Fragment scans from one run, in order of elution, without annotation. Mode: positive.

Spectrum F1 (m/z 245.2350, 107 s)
<mz>120.095 130.878 144.064 171.057 185.138 186.173 187.151 199.076 201.060 209.081 215.098 216.092 217.080 225.059 226.004 227.149 234.835 243.177</mz>
<RelativeIntensity>919 104 181 138 158 678 423 310 638 234 999 169 894 510 421 951 133 117</RelativeIntensity>

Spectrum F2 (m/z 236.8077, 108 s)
<mz>125.116 147.112 149.084 157.059 159.098 175.109 176.028 177.034 185.091 189.069 191.090 193.077 202.988 206.923 207.150 207.994 217.093 219.084</mz>
<RelativeIntensity>155 305 212 268 216 175 323 234 239 719 326 233 418 162 240 160 999 397</RelativeIntensity>

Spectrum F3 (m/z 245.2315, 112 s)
<mz>120.066 144.051 172.136 173.030 186.153 187.143 197.122 199.056 200.035 201.050 209.094 215.086 217.086 224.975 225.157 226.079 227.060 228.118</mz>
<RelativeIntensity>869 86 84 185 716 171 252 307 151 243 149 815 999 147 159 274 236 136</RelativeIntensity>

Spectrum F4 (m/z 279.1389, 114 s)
<mz>135.020 137.073 145.156 149.093 157.058 171.049 176.995 179.046 181.076 207.046 208.097 209.066 215.196 243.111 259.047 260.245 261.117 264.075</mz>
<RelativeIntensity>158 182 162 310 587 277 146 143 233 194 777 158 221 349 242 167 523 999</RelativeIntensity>

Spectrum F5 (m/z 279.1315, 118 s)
<mz>109.115 135.077 149.093 151.047 157.049 167.059 170.053 171.035 177.011 180.985 207.027 208.090 221.046 241.136 243.122 259.134 261.118 263.953</mz>
<RelativeIntensity>200 416 413 210 729 490 383 488 207 321 212 785 237 263 999 424 417 795</RelativeIntensity>

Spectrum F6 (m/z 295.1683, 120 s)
<mz>109.074 121.097 131.027 137.069 154.959 163.169 165.126 167.191 180.998 183.070 231.287 239.184 241.166 259.220 275.210 276.172 277.096 278.135</mz>
<RelativeIntensity>62 114 92 142 75 58 99 64 81 65 102 72 101 60 195 101 999 112</RelativeIntensity>

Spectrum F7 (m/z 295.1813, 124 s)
<mz>109.121 137.072 149.070 165.094 167.075 179.984 180.994 231.143 241.107 242.209 245.080 257.063 265.036 275.192 277.144 277.985 279.039 292.741</mz>
<RelativeIntensity>129 428 96 166 133 85 387 86 100 158 145 122 103 526 999 206 194 129</RelativeIntensity>

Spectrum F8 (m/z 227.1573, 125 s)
<mz>113.055 123.025 151.083 163.022 165.049 167.121 179.076 180.134 182.996 189.028 191.143 193.022 195.129 197.054 207.036 208.129 209.002 215.803</mz>
<RelativeIntensity>201 296 165 100 136 111 595 77 999 111 154 88 182 169 919 108 206 82</RelativeIntensity>

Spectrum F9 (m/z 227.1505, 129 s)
<mz>107.052 113.041 123.030 134.928 149.084 164.960 167.038 178.968 183.060 183.900 189.015 191.100 201.866 204.835 207.034 208.023 209.056 209.897</mz>
<RelativeIntensity>75 186 317 89 160 109 327 455 999 135 192 204 150 112 513 192 244 139</RelativeIntensity>

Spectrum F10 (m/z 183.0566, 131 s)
<mz>111.084 113.897 118.923 120.958 123.050 141.955 159.178 160.074 163.057 164.011 164.897 165.090</mz>
<RelativeIntensity>69 336 35 47 999 420 85 264 136 375 101 100</RelativeIntensity>

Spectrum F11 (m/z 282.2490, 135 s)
<mz>109.087 111.070 121.060 123.103 125.107 135.116 149.146 163.113 165.102 177.105 178.130 191.152 245.172 247.198 248.212 263.161 265.214 266.120</mz>
<RelativeIntensity>90 92 121 98 96 141 80 202 80 171 72 99 123 999 155 246 659 73</RelativeIntensity>

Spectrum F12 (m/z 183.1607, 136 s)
<mz>123.082 142.014 145.959 152.949 154.865 157.991 159.928 160.133 163.020 163.983 165.171 169.832</mz>
<RelativeIntensity>999 257 118 508 145 102 127 35 85 973 160 51</RelativeIntensity>

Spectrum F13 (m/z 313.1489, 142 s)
<mz>111.124 133.107 139.056 172.146 208.022 237.167 239.210 251.050 253.077 257.174 277.325 279.289 293.022 293.918 294.165 295.155 296.079 296.273</mz>
<RelativeIntensity>193 222 204 482 191 434 168 167 332 290 214 216 376 478 260 999 239 189</RelativeIntensity>

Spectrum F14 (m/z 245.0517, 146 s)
<mz>120.102 135.178 144.089 175.157 183.097 186.191 187.173 197.125 199.062 201.143 209.063 215.119 217.093 224.991 225.171 226.043 227.087 227.949</mz>
<RelativeIntensity>999 98 108 124 146 941 182 78 247 561 216 600 364 212 123 144 289 82</RelativeIntensity>

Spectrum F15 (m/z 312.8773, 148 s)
<mz>109.119 123.122 169.047 177.010 212.920 233.016 237.233 253.218 256.181 257.165 275.166 277.131 285.810 287.991 293.159 294.173 295.144 296.187</mz>
<RelativeIntensity>420 237 237 331 244 239 334 250 240 243 275 258 321 332 569 247 999 272</RelativeIntensity>

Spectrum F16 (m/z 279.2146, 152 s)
<mz>147.054 149.062 157.141 163.057 170.077 171.171 177.071 181.101 207.114 208.084 209.150 220.086 233.116 243.079 259.070 260.144 261.191 264.052</mz>
<RelativeIntensity>278 301 843 305 349 291 366 541 415 966 299 291 406 999 638 401 833 947</RelativeIntensity>

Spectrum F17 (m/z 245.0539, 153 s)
<mz>120.130 131.020 144.066 173.018 183.150 185.205 186.212 197.060 199.103 200.062 201.088 208.897 209.084 215.109 217.048 225.097 226.034 227.100</mz>
<RelativeIntensity>999 93 186 131 99 102 710 109 190 120 490 144 117 917 782 389 81 176</RelativeIntensity>

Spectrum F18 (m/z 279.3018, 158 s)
<mz>121.086 135.030 157.021 163.067 166.116 167.036 171.158 179.026 181.066 207.058 208.060 231.185 241.210 243.194 259.057 261.142 262.028 264.067</mz>
<RelativeIntensity>370 317 621 214 247 238 395 207 389 249 539 282 339 765 225 627 334 999</RelativeIntensity>

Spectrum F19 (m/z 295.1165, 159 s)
<mz>165.004 167.083 179.050 181.085 187.135 191.062 191.971 221.096 233.087 236.067 252.008 259.113 260.048 260.929 267.133 271.881 275.146 277.116</mz>
<RelativeIntensity>190 117 92 96 75 549 88 173 67 74 93 118 74 72 99 135 188 999</RelativeIntensity>

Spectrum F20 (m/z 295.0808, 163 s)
<mz>109.122 130.956 136.982 139.080 181.132 191.036 192.168 196.083 217.075 220.967 233.116 245.095 249.866 258.977 275.121 275.860 277.130 278.139</mz>
<RelativeIntensity>80 57 111 63 99 364 53 70 76 57 54 62 62 53 149 127 999 80</RelativeIntensity>

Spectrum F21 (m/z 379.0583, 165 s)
<mz>157.197 171.011 195.110 197.024 209.132 217.055 252.139 253.113 269.991 293.210 332.020 334.016 336.085 355.930 357.973 360.107 360.431 371.405</mz>
<RelativeIntensity>642 248 723 226 224 247 232 354 401 327 426 999 336 339 227 272 251 437</RelativeIntensity>

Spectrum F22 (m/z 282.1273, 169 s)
<mz>109.114 133.042 135.077 137.034 149.142 151.040 155.122 163.109 165.083 177.103 191.129 193.064 245.111 247.187 248.224 263.181 264.258 265.254</mz>
<RelativeIntensity>110 91 155 84 121 86 88 314 78 167 115 81 112 999 187 201 145 815</RelativeIntensity>

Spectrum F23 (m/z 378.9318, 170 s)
<mz>170.973 173.074 183.064 199.039 237.116 250.132 251.162 253.157 267.249 293.167 333.131 334.082 357.320 361.031 361.312 362.199 370.750 372.053</mz>
<RelativeIntensity>398 416 372 520 364 470 408 699 368 657 445 875 396 501 999 369 367 548</RelativeIntensity>

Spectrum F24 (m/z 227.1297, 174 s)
<mz>141.082 162.116 165.107 165.897 167.132 181.071 183.004 183.224 184.991 186.928 189.115 191.147 194.960 200.897 206.805 207.082 209.100 209.944</mz>
<RelativeIntensity>207 110 141 146 194 279 950 99 110 91 186 113 116 116 88 494 999 207</RelativeIntensity>

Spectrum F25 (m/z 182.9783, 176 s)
<mz>123.107 135.072 142.002 150.083 153.005 159.951 160.866 163.956 164.822</mz>
<RelativeIntensity>926 561 883 324 250 999 102 34 21</RelativeIntensity>

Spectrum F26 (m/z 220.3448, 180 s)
<mz>121.959 138.053 139.113 145.047 146.116 146.928 156.177 159.174 161.120 162.147 173.116 191.084 200.116 200.928 201.152 201.892 202.133 202.991</mz>
<RelativeIntensity>88 160 254 44 122 132 43 41 999 150 70 155 256 64 419 138 897 98</RelativeIntensity>

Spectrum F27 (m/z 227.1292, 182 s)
<mz>122.991 136.969 140.866 147.195 167.066 168.988 179.053 180.987 181.167 182.087 183.025 183.925 191.110 195.087 201.894 207.105 207.958 209.071</mz>
<RelativeIntensity>62 79 68 64 205 122 87 170 84 108 999 85 63 205 106 475 78 495</RelativeIntensity>

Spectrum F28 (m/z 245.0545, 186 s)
<mz>120.088 144.067 160.987 172.220 185.122 186.173 187.196 199.139 200.055 201.135 208.240 215.061 215.230 216.095 217.126 225.072 226.098 227.046</mz>
<RelativeIntensity>817 254 123 110 93 941 208 147 211 257 85 999 232 196 761 584 91 220</RelativeIntensity>

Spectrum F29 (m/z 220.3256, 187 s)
<mz>106.022 110.083 114.918 131.991 146.070 161.083 173.052 187.053 191.147 195.989 199.992 201.922 202.916 203.897</mz>
<RelativeIntensity>370 93 83 169 301 886 189 266 390 71 294 999 91 796</RelativeIntensity>

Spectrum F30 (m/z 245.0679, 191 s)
<mz>120.115 144.049 173.013 182.866 186.242 196.996 200.044 201.126 207.019 209.123 215.092 215.208 216.081 217.079 225.053 226.109 227.107 228.071</mz>
<RelativeIntensity>673 93 119 121 904 102 157 385 108 271 999 152 195 576 443 249 493 163</RelativeIntensity>

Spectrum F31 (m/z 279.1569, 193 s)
<mz>121.143 149.040 157.049 161.157 167.023 171.109 177.131 180.996 208.090 209.074 220.068 241.213 243.070 254.960 259.062 261.089 262.052 264.082</mz>
<RelativeIntensity>169 181 657 192 244 396 353 205 999 330 174 225 211 204 586 668 259 857</RelativeIntensity>

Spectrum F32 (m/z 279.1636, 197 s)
<mz>107.102 109.060 134.951 157.067 170.029 171.183 181.146 207.052 208.030 218.132 233.008 241.124 243.063 259.120 260.114 261.256 262.065 264.047</mz>
<RelativeIntensity>187 186 189 521 241 228 272 353 748 353 264 270 385 320 203 373 273 999</RelativeIntensity>

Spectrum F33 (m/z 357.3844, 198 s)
<mz>133.078 145.046 146.030 163.089 177.069 189.015 195.092 202.974 215.065 239.064 247.108 251.113 269.055 311.096 313.138 339.107 340.254 341.134</mz>
<RelativeIntensity>999 599 145 195 274 283 294 111 228 187 131 605 317 167 205 371 243 112</RelativeIntensity>

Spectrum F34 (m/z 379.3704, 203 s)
<mz>158.065 177.098 195.057 213.157 252.148 253.232 254.110 295.088 319.031 319.999 331.993 334.024 335.054 338.791 361.076 361.754 362.048 377.023</mz>
<RelativeIntensity>404 505 509 338 478 462 427 403 560 559 375 999 933 338 855 717 945 325</RelativeIntensity>

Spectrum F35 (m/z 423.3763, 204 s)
<mz>215.184 255.190 334.979 344.058 351.209 363.939 379.136 379.945 381.401 385.101 404.133 404.694 405.179 405.709 406.060 407.040 415.803 420.495</mz>
<RelativeIntensity>282 581 365 591 260 380 999 280 259 362 471 417 443 268 336 268 315 250</RelativeIntensity>

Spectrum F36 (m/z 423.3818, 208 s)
<mz>237.167 274.105 320.834 336.990 341.803 350.118 362.195 377.967 379.152 387.129 388.337 392.261 399.733 402.024 403.802 404.172 404.988 405.208</mz>
<RelativeIntensity>371 274 251 256 259 298 439 372 999 302 255 306 574 251 275 253 782 307</RelativeIntensity>

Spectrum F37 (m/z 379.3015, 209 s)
<mz>159.018 171.106 195.150 225.219 251.219 252.047 279.130 293.178 334.109 335.206 336.048 338.084 359.138 360.196 360.884 361.189 362.957 371.961</mz>
<RelativeIntensity>415 378 431 492 465 539 373 898 485 380 621 475 396 647 857 999 436 387</RelativeIntensity>

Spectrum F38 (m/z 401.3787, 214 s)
<mz>133.063 134.066 145.049 147.133 163.064 171.131 177.045 189.063 195.124 207.102 215.023 239.105 251.103 295.131 313.129 357.112 357.271 383.133</mz>
<RelativeIntensity>999 66 630 71 88 88 329 371 215 180 151 196 429 317 719 321 73 209</RelativeIntensity>

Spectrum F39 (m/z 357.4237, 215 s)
<mz>133.044 145.073 151.149 177.083 189.064 195.036 207.053 215.250 232.976 251.114 269.142 282.930 295.123 313.116 314.135 338.046 338.227 339.214</mz>
<RelativeIntensity>999 465 85 254 412 95 380 93 100 275 260 97 286 381 117 87 90 224</RelativeIntensity>

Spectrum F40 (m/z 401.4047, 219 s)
<mz>133.076 145.073 147.077 163.113 177.053 189.074 195.103 207.034 215.100 225.118 239.124 251.077 295.149 313.115 339.124 357.150 382.180 383.153</mz>
<RelativeIntensity>999 594 87 80 466 247 368 319 247 121 77 454 312 574 84 445 86 240</RelativeIntensity>

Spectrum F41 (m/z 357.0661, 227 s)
<mz>131.068 133.068 145.027 189.084 195.055 206.979 251.041 255.084 269.143 293.046 295.056 297.123 313.042 320.054 327.334 337.222 338.171 339.087</mz>
<RelativeIntensity>117 999 608 170 95 147 139 155 156 96 180 105 211 123 106 298 274 299</RelativeIntensity>

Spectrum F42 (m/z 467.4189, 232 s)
<mz>194.959 232.897 273.062 300.061 335.076 361.096 379.137 396.679 405.145 406.161 418.148 420.057 423.183 424.432 443.990 448.148 448.366 449.143</mz>
<RelativeIntensity>132 94 132 96 140 124 113 94 406 97 198 91 999 191 97 199 102 108</RelativeIntensity>

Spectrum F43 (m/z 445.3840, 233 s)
<mz>133.098 145.071 163.073 171.045 177.080 189.050 195.066 207.122 215.097 239.109 251.083 252.110 295.106 313.101 339.142 357.160 401.170 427.181</mz>
<RelativeIntensity>999 571 107 130 507 299 282 317 344 301 439 108 414 119 304 773 363 184</RelativeIntensity>

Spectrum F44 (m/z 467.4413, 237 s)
<mz>238.990 243.021 247.084 287.022 335.070 361.022 363.209 379.129 402.054 405.233 406.182 419.085 421.959 423.145 423.300 424.275 433.115 448.121</mz>
<RelativeIntensity>109 64 65 60 122 69 163 81 66 247 163 90 62 999 95 284 73 89</RelativeIntensity>

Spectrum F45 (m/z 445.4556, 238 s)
<mz>133.101 145.075 171.026 177.041 189.060 195.104 215.092 239.091 251.089 283.120 295.128 313.079 339.170 357.146 383.150 401.184 402.191 427.259</mz>
<RelativeIntensity>999 630 157 677 483 247 413 370 606 185 552 177 386 739 234 628 145 215</RelativeIntensity>

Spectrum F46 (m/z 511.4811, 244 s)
<mz>317.121 335.173 354.866 361.115 379.048 405.151 423.231 449.156 462.428 466.798 467.198 468.257 489.184 490.208 491.211 492.264 493.172 494.108</mz>
<RelativeIntensity>54 46 39 105 61 70 167 160 40 46 530 99 132 227 999 280 114 45</RelativeIntensity>

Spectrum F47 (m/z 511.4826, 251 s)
<mz>178.116 214.991 317.116 331.115 335.023 335.306 361.139 379.123 379.299 407.114 448.085 449.234 463.773 467.171 468.204 493.058 493.213 494.022</mz>
<RelativeIntensity>39 100 99 50 66 117 113 60 78 31 92 362 114 999 168 85 32 62</RelativeIntensity>

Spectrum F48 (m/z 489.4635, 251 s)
<mz>145.119 171.011 177.044 189.032 207.063 215.072 221.033 239.099 251.104 283.139 295.115 339.138 357.189 383.217 401.150 401.317 445.222 446.188</mz>
<RelativeIntensity>334 302 590 542 279 537 414 990 511 616 693 930 288 430 989 301 999 281</RelativeIntensity>

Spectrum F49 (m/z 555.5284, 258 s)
<mz>215.084 262.147 273.169 360.990 379.209 393.179 405.121 423.178 449.251 450.147 450.431 463.178 466.240 467.208 493.303 511.275 512.155 537.282</mz>
<RelativeIntensity>105 220 72 93 301 187 195 129 500 63 161 59 92 560 101 999 483 217</RelativeIntensity>

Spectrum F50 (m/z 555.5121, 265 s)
<mz>214.977 257.185 278.742 302.022 349.209 423.104 449.335 450.022 467.188 472.054 491.241 491.878 492.897 493.299 493.983 511.185 512.197 524.897</mz>
<RelativeIntensity>226 119 169 89 130 295 98 105 305 221 88 107 108 192 147 999 297 89</RelativeIntensity>

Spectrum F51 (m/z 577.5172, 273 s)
<mz>177.016 215.028 232.999 239.072 258.991 265.041 283.145 295.139 327.090 328.062 339.166 371.231 489.185 489.351 533.250 534.215 558.022 559.098</mz>
<RelativeIntensity>472 212 117 342 121 194 405 150 171 151 536 120 574 151 999 121 117 254</RelativeIntensity>

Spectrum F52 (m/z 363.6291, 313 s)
<mz>139.045 214.834 251.087 259.107 261.164 275.204 301.114 302.036 303.124 305.167 319.099 326.197 343.036 345.096 346.162 347.122 353.167 355.172</mz>
<RelativeIntensity>51 37 375 88 39 61 447 40 102 52 176 44 35 999 146 169 40 94</RelativeIntensity>

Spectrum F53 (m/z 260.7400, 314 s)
<mz>121.091 123.074 131.047 133.105 155.067 157.093 159.127 167.047 173.080 175.076 183.099 185.077 199.092 201.082 203.100 215.139 241.144 243.093</mz>
<RelativeIntensity>832 614 163 160 152 165 185 331 999 176 185 335 184 257 372 183 294 615</RelativeIntensity>

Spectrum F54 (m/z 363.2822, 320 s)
<mz>172.921 251.089 251.991 275.069 299.141 301.146 303.040 317.107 318.150 319.117 321.141 342.914 343.122 344.097 345.100 346.188 352.155 355.103</mz>
<RelativeIntensity>35 106 30 113 125 130 48 999 72 78 45 30 42 30 235 57 61 65</RelativeIntensity>

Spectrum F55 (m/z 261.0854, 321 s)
<mz>119.098 121.061 123.113 131.105 133.073 143.076 145.068 147.086 156.971 169.035 173.112 175.093 197.064 201.129 203.137 225.070 241.112 243.121</mz>
<RelativeIntensity>257 547 284 237 217 188 176 223 175 208 888 191 189 370 371 283 174 999</RelativeIntensity>

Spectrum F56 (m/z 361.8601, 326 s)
<mz>218.107 221.022 247.096 273.162 274.155 275.004 299.080 301.080 305.201 317.092 318.092 319.070 325.134 343.123 344.092 345.081</mz>
<RelativeIntensity>27 25 59 30 46 23 134 55 47 999 115 527 90 108 47 61</RelativeIntensity>

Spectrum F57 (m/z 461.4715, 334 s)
<mz>141.056 245.147 296.941 343.068 344.046 345.112 353.013 354.081 397.057 398.146 416.237 418.113 426.210 444.120 444.843 445.201 446.220 452.741</mz>
<RelativeIntensity>106 69 51 999 53 124 77 46 380 79 57 68 53 68 46 711 51 42</RelativeIntensity>

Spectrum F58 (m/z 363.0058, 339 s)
<mz>191.901 233.041 275.066 276.027 277.015 297.898 299.088 301.114 303.021 304.023 317.142 318.122 319.077 320.133 343.134 344.180 345.124 361.169</mz>
<RelativeIntensity>85 112 210 67 73 70 69 315 359 98 509 129 999 241 108 108 412 83</RelativeIntensity>

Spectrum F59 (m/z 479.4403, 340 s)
<mz>251.036 343.102 345.144 361.128 362.117 363.149 461.180</mz>
<RelativeIntensity>36 30 139 999 195 302 37</RelativeIntensity>

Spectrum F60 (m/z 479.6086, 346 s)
<mz>345.152 361.132 362.137 363.134 435.164</mz>
<RelativeIntensity>83 999 161 181 25</RelativeIntensity>

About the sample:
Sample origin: Fungi
Mass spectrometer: amaZon X
Preparation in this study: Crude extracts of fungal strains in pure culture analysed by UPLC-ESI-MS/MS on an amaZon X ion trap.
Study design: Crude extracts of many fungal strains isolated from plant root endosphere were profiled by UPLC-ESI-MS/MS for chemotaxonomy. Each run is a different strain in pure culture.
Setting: root endosphere isolate
Material: crude extract of pure fungal culture
Method: UPLC-ESI-MS/MS, amaZon X
Dataset: Metabolomics-based chemotaxonomy of root endophytic fungi - UPLC-ESI-MS/MS dataset
Repository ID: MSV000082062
